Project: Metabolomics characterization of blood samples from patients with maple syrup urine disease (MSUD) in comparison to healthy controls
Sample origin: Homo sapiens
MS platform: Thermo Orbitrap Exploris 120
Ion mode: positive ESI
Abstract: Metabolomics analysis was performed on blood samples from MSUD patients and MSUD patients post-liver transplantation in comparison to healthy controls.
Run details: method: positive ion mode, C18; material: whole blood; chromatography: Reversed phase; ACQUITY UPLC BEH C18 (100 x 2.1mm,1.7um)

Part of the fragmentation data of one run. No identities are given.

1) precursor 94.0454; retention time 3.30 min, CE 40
# m/e | Intensity
62.0243 | 49.5
63.0230 | 7.6
71.0295 | 100.0
72.0282 | 13.2
80.0348 | 3.8
82.0141 | 9.6

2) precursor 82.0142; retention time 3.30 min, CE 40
# m/e | Intensity
55.0547 | 8.8
62.0243 | 59.1
71.0295 | 100.0
82.0141 | 15.3

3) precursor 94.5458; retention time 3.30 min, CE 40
# m/e | Intensity
62.0243 | 49.4
63.0230 | 9.5
71.0295 | 100.0
72.0281 | 17.6
80.0348 | 4.3
82.0141 | 10.2

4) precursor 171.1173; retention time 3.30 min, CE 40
# m/e | Intensity
69.9834 | 62.6
70.9800 | 59.8
86.9929 | 44.3
87.9939 | 100.0
88.9903 | 92.1
106.0044 | 71.9
107.0008 | 63.6
125.1120 | 90.0
129.0205 | 51.4
130.0166 | 49.1

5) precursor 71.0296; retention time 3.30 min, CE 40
# m/e | Intensity
53.0027 | 3.8
53.0390 | 3.8
55.0187 | 3.7
55.0547 | 42.3
57.0578 | 15.5
62.0243 | 34.1
62.5246 | 6.4
71.0295 | 100.0

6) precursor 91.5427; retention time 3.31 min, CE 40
# m/e | Intensity
56.9659 | 10.5
62.0246 | 7.0
65.0393 | 24.5
66.0223 | 6.8
71.0291 | 20.1
72.9377 | 13.3
73.0472 | 100.0
74.0469 | 5.8
80.0369 | 9.1
82.0140 | 38.2

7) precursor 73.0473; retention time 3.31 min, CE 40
# m/e | Intensity
55.0548 | 24.6
56.0501 | 3.7
61.0109 | 6.5
62.0243 | 29.1
62.5252 | 4.6
71.0295 | 100.0
71.5301 | 10.5
73.0473 | 30.2

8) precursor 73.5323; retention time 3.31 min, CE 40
# m/e | Intensity
55.0548 | 18.5
61.0107 | 6.3
62.0242 | 36.7
62.5251 | 6.4
63.0231 | 3.4
71.0295 | 100.0
71.5301 | 16.6
72.0281 | 9.5

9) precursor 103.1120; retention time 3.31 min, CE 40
# m/e | Intensity
58.0658 | 5.4
60.0815 | 5.7
62.0243 | 34.1
71.0295 | 100.0
80.0355 | 5.2
82.0141 | 27.4
84.9597 | 5.4
95.0493 | 4.2
100.0245 | 31.9
101.0254 | 4.2

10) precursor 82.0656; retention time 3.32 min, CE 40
# m/e | Intensity
55.0547 | 9.9
62.0242 | 49.2
71.0295 | 100.0
80.0348 | 3.2

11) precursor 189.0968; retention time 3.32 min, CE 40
# m/e | Intensity
68.9826 | 49.9
69.9834 | 6.5
86.9930 | 100.0
87.9938 | 11.7
105.0034 | 79.0
106.0043 | 9.9
123.0134 | 5.2
147.0496 | 36.5
148.0518 | 6.8
165.0611 | 4.0

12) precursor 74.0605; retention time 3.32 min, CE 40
# m/e | Intensity
56.0500 | 4.3
57.0340 | 4.1
62.0243 | 41.5
62.5251 | 8.5
63.0224 | 5.3
71.0295 | 100.0
71.5302 | 15.5
72.0283 | 14.9
74.0604 | 97.5

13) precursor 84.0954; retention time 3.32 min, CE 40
# m/e | Intensity
56.0500 | 4.3
56.0580 | 3.8
63.0230 | 40.2
72.0282 | 100.0
81.0332 | 3.3

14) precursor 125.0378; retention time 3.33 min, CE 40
# m/e | Intensity
55.0551 | 6.6
84.0121 | 17.7
84.9600 | 100.0
97.0955 | 7.1
102.0226 | 32.7
102.9699 | 8.0
105.0666 | 8.4
106.0732 | 19.2
107.0798 | 22.8
108.0443 | 7.8

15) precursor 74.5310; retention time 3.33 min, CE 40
# m/e | Intensity
56.0501 | 22.3
56.9655 | 10.4
57.0342 | 25.2
58.0294 | 10.6
62.5248 | 31.2
63.0231 | 34.9
71.0297 | 12.6
71.5302 | 100.0
72.0283 | 83.6

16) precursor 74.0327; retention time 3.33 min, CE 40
# m/e | Intensity
56.0499 | 3.5
57.0340 | 3.2
62.0243 | 34.0
62.5249 | 5.2
63.0228 | 5.6
71.0295 | 100.0
71.5302 | 15.0
72.0282 | 15.1

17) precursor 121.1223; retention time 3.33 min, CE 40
# m/e | Intensity
65.0391 | 76.7
79.0549 | 71.0
91.0547 | 70.7
93.0698 | 93.5
98.0224 | 66.3
103.0546 | 64.8
104.0576 | 100.0
105.0691 | 65.8
107.0268 | 62.7
107.0727 | 46.8

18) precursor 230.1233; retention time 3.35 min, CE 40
# m/e | Intensity
68.9828 | 57.3
72.0813 | 32.6
86.0059 | 44.3
86.9935 | 100.0
105.0037 | 61.5
128.0196 | 39.9
147.0508 | 97.1
190.9911 | 41.8
212.1094 | 64.1
230.1222 | 76.5

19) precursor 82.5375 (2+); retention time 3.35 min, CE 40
# m/e | Intensity
55.0547 | 12.1
62.0243 | 50.9
62.5249 | 8.4
63.0229 | 6.0
71.0295 | 100.0
71.5302 | 17.2
72.0282 | 13.1
80.0348 | 3.3
100.0244 | 12.1

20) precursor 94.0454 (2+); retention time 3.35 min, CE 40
# m/e | Intensity
62.0243 | 55.4
62.5249 | 9.5
63.0230 | 7.4
71.0295 | 100.0
71.5301 | 18.9
72.0282 | 14.0
80.0347 | 3.7
82.0141 | 10.0
100.0245 | 7.6

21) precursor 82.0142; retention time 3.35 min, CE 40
# m/e | Intensity
55.0548 | 9.3
62.0243 | 59.6
71.0295 | 100.0
82.0141 | 16.4

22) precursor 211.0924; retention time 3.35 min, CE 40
# m/e | Intensity
68.9828 | 75.1
70.0658 | 33.5
86.9929 | 86.0
100.0242 | 31.4
105.0037 | 62.9
110.0094 | 52.2
128.0185 | 100.0
147.0506 | 70.7
170.0655 | 18.3
182.9602 | 21.7

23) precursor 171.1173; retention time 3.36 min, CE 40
# m/e | Intensity
69.9834 | 62.8
70.9801 | 65.3
86.9931 | 46.4
87.9939 | 100.0
88.9904 | 88.8
106.0044 | 73.1
107.0008 | 67.5
125.1121 | 94.4
129.0206 | 54.2
130.0168 | 53.8

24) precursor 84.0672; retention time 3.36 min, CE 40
# m/e | Intensity
53.0029 | 3.2
56.0502 | 4.7
56.0581 | 3.8
63.0230 | 46.2
72.0282 | 100.0
81.0336 | 4.0

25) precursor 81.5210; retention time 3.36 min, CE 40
# m/e | Intensity
62.0243 | 51.3
71.0295 | 100.0
79.0546 | 7.9

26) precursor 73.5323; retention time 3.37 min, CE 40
# m/e | Intensity
55.0548 | 17.5
56.0501 | 4.0
61.0110 | 5.5
62.0243 | 35.7
62.5251 | 7.6
63.0231 | 4.5
71.0295 | 100.0
71.5302 | 15.2
72.0283 | 11.7

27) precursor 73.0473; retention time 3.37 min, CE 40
# m/e | Intensity
55.0547 | 24.1
56.0500 | 3.5
61.0110 | 6.4
62.0243 | 46.1
62.5251 | 5.7
71.0295 | 100.0
71.5301 | 13.4
73.0471 | 29.6

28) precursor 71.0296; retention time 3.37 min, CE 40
# m/e | Intensity
53.0028 | 4.7
54.7566 | 2.7
55.0548 | 36.3
57.0578 | 9.6
62.0243 | 39.4
62.5251 | 3.5
71.0296 | 100.0

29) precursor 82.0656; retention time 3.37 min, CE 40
# m/e | Intensity
55.0548 | 9.6
62.0243 | 50.1
71.0295 | 100.0
80.0347 | 3.2

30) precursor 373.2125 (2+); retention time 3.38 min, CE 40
# m/e | Intensity
60.0450 | 48.4
70.0655 | 78.0
72.0809 | 29.8
74.0603 | 34.0
84.0448 | 80.1
86.0966 | 100.0
102.0545 | 28.7
130.0505 | 76.8
147.0765 | 68.0
253.1647 | 24.7

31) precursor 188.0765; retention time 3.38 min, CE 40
# m/e | Intensity
68.9826 | 53.7
86.9930 | 100.0
105.0034 | 78.1
110.0086 | 6.2
118.0652 | 8.9
128.0193 | 12.5
129.0392 | 6.2
146.0596 | 18.1
147.0499 | 38.8
165.0620 | 5.5

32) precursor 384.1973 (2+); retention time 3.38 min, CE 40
# m/e | Intensity
70.0655 | 37.5
86.0964 | 19.6
223.1246 | 20.0
231.6360 | 26.5
347.1794 | 59.6
347.6831 | 30.9
353.1801 | 19.4
362.1855 | 100.0
362.6872 | 45.3
384.1977 | 27.8

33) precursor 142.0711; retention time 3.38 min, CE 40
# m/e | Intensity
56.9425 | 78.2
58.0659 | 33.2
58.9984 | 95.5
60.9511 | 47.0
72.9377 | 29.1
82.0140 | 54.2
100.0237 | 65.5
113.9637 | 100.0
117.0395 | 55.2
119.9874 | 93.3

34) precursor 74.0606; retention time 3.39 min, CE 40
# m/e | Intensity
56.0501 | 3.2
57.0339 | 4.5
62.0243 | 40.5
62.5253 | 6.3
63.0230 | 5.7
71.0296 | 100.0
71.5304 | 18.9
72.0282 | 16.8
74.0605 | 98.6

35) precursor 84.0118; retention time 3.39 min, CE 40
# m/e | Intensity
53.0028 | 3.2
56.0502 | 4.0
56.0581 | 3.9
63.0229 | 43.3
72.0282 | 100.0
81.0333 | 4.4
84.0117 | 8.8

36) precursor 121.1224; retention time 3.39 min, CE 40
# m/e | Intensity
65.0394 | 77.7
79.0548 | 43.3
93.0705 | 100.0
104.0589 | 87.0
104.9329 | 35.1
107.0277 | 60.6
107.0741 | 55.3

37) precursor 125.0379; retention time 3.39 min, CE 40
# m/e | Intensity
84.0114 | 13.4
84.9600 | 100.0
97.0947 | 7.1
98.0990 | 5.4
102.0218 | 21.1
105.0676 | 7.3
106.0727 | 18.9
107.0795 | 23.4
108.0449 | 10.9
120.0337 | 5.2

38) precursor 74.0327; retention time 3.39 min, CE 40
# m/e | Intensity
57.0341 | 3.3
62.0243 | 35.7
62.5250 | 5.8
63.0231 | 5.7
71.0295 | 100.0
71.5303 | 13.9
72.0282 | 14.8

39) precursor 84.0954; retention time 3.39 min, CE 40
# m/e | Intensity
56.0500 | 3.6
56.0582 | 3.6
63.0230 | 40.7
72.0283 | 100.0
81.0336 | 4.1

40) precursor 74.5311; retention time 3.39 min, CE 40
# m/e | Intensity
56.0501 | 16.6
56.9653 | 7.6
57.0339 | 23.3
58.0292 | 11.6
62.0235 | 5.8
62.5248 | 31.0
63.0232 | 35.4
71.0295 | 12.8
71.5302 | 83.2
72.0282 | 100.0

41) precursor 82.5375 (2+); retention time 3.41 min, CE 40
# m/e | Intensity
55.0548 | 11.4
62.0243 | 50.9
62.5249 | 8.6
63.0230 | 6.6
71.0295 | 100.0
71.5302 | 20.0
72.0282 | 13.9
80.0347 | 3.6
100.0245 | 13.0

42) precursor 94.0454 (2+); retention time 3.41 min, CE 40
# m/e | Intensity
62.0243 | 54.2
62.5249 | 9.5
63.0230 | 7.0
71.0295 | 100.0
71.5302 | 19.0
72.0281 | 14.7
80.0346 | 3.1
82.0141 | 10.5
100.0245 | 6.9

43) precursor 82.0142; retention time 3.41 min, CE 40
# m/e | Intensity
55.0547 | 9.0
62.0243 | 56.7
71.0295 | 100.0
80.0348 | 3.6
82.0141 | 15.1

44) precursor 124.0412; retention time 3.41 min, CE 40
# m/e | Intensity
69.0338 | 11.9
83.0152 | 31.3
84.0116 | 34.7
100.0235 | 14.8
101.0256 | 55.4
102.0216 | 68.2
106.0735 | 54.6
107.0800 | 38.7
124.0393 | 100.0

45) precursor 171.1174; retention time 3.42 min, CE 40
# m/e | Intensity
69.9834 | 65.6
70.9801 | 64.6
86.9931 | 49.6
87.9939 | 100.0
88.9903 | 95.3
106.0043 | 84.1
107.0008 | 72.9
125.1121 | 99.9
129.0202 | 60.5
130.0167 | 60.6

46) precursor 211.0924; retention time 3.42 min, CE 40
# m/e | Intensity
68.9825 | 53.9
70.0654 | 27.5
82.0139 | 18.8
86.9933 | 71.7
105.0033 | 35.0
110.0081 | 30.6
128.0196 | 100.0
129.0199 | 18.4
147.0506 | 61.2
182.9561 | 19.5

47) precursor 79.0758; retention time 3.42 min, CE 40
# m/e | Intensity
53.0027 | 24.5
53.0392 | 100.0
56.9654 | 9.3
60.9510 | 5.7
60.9870 | 9.1
61.0109 | 13.7
63.9981 | 39.5
77.0387 | 15.9

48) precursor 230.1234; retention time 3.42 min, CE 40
# m/e | Intensity
68.9828 | 67.6
84.9604 | 22.9
86.9933 | 100.0
91.0553 | 23.3
105.0036 | 66.6
128.0192 | 49.8
147.0508 | 82.4
190.0723 | 22.8
208.0811 | 23.3

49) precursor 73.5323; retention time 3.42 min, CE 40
# m/e | Intensity
55.0548 | 17.4
56.0500 | 3.3
61.0109 | 5.4
62.0243 | 39.6
62.5252 | 6.5
63.0228 | 5.7
71.0295 | 100.0
71.5302 | 16.5
72.0283 | 10.3

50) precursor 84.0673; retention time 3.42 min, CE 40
# m/e | Intensity
56.0498 | 4.0
56.0578 | 3.5
63.0230 | 35.9
72.0282 | 100.0
81.0330 | 4.0

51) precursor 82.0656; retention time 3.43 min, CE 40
# m/e | Intensity
55.0548 | 9.5
62.0243 | 50.3
71.0295 | 100.0
80.0347 | 3.6

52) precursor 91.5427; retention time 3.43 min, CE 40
# m/e | Intensity
59.0501 | 4.7
62.0241 | 5.2
65.0390 | 63.5
66.0219 | 6.5
70.9985 | 5.8
71.0295 | 22.8
72.9382 | 9.4
73.0472 | 100.0
80.0356 | 8.4
82.0143 | 35.7

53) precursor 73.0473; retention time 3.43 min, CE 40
# m/e | Intensity
55.0548 | 16.5
56.0501 | 3.5
61.0110 | 5.4
62.0243 | 39.0
62.5247 | 4.9
71.0295 | 100.0
71.5301 | 12.8
73.0473 | 25.8

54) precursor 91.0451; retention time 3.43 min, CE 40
# m/e | Intensity
56.9653 | 46.1
62.0242 | 8.4
65.0392 | 68.8
70.9975 | 5.9
71.0295 | 19.8
72.9378 | 6.6
73.0473 | 100.0
74.0469 | 4.9
80.0357 | 7.1
82.0138 | 27.9

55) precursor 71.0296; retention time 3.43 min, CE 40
# m/e | Intensity
51.8852 | 3.2
53.0029 | 4.6
55.0183 | 4.0
55.0548 | 47.7
57.0577 | 8.9
62.0243 | 44.4
62.0906 | 2.9
62.5251 | 4.5
63.0230 | 3.2
71.0295 | 100.0

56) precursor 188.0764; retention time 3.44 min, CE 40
# m/e | Intensity
68.9826 | 52.6
86.9930 | 100.0
105.0034 | 77.4
110.0090 | 5.0
118.0649 | 7.9
123.0139 | 5.1
128.0193 | 10.5
146.0596 | 17.1
147.0499 | 40.5
165.0610 | 6.7

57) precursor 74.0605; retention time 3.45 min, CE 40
# m/e | Intensity
56.0500 | 3.3
62.0243 | 39.2
62.5249 | 6.7
63.0230 | 5.9
71.0295 | 100.0
71.5303 | 18.1
72.0282 | 13.4
74.0604 | 93.8

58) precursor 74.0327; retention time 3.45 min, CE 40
# m/e | Intensity
56.0500 | 3.9
57.0339 | 3.3
62.0243 | 39.6
62.5250 | 8.0
63.0230 | 5.2
71.0295 | 100.0
71.5301 | 16.9
72.0281 | 13.8

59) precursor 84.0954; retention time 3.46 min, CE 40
# m/e | Intensity
56.0501 | 4.8
56.0581 | 3.8
63.0230 | 38.6
72.0282 | 100.0
81.0333 | 4.2

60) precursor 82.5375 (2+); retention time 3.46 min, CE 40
# m/e | Intensity
55.0547 | 11.8
62.0243 | 51.9
62.5249 | 9.0
63.0230 | 5.6
71.0295 | 100.0
71.5302 | 18.7
72.0282 | 14.2
100.0245 | 12.3
